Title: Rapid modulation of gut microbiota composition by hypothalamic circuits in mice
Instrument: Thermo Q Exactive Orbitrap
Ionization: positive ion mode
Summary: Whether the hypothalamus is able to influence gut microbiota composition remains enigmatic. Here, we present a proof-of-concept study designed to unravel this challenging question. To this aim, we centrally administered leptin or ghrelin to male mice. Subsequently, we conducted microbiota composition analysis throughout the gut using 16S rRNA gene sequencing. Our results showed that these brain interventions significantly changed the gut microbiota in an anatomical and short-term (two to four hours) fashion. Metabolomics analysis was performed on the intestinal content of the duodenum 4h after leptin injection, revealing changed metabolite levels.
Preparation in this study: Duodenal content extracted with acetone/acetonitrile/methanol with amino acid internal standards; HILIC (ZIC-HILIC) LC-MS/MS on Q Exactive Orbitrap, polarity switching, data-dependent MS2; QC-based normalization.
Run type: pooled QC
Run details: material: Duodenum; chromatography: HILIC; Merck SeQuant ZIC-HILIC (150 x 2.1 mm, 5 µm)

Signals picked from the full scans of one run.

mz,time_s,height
64.016,9,7.9e5
102.091,9,4.4e5
62.060,9,1.8e5
105.042,13,9.2e5
105.042,23,8.7e5
61.040,23,1.8e5
100.076,32,1.4e6
76.039,32,3.4e5
82.053,32,7.0e4
96.057,32,4.7e4
146.980,36,1.3e6
82.048,36,6.8e5
108.068,36,6.1e5
104.107,36,6.1e5
115.070,36,2.8e5
62.060,36,1.8e5
84.044,36,1.1e5
123.055,39,3.9e5
60.081,39,2.8e5
116.071,42,1.5e6
83.040,42,1.6e5
357.355,42,6.4e4
94.053,45,4.1e5
440.337,45,5.1e4
309.242,52,9.3e5
244.191,55,1.7e6
369.351,55,1.1e6
372.311,55,8.6e5
355.284,55,7.9e5
351.253,55,6.7e5
312.289,55,1.6e5
377.321,55,1.2e5
224.186,59,1.6e6
171.149,59,1.1e6
121.065,59,8.5e5
180.102,59,7.1e5
324.289,59,6.7e5
99.080,59,6.6e5
139.112,59,5.0e5
226.144,59,4.9e5
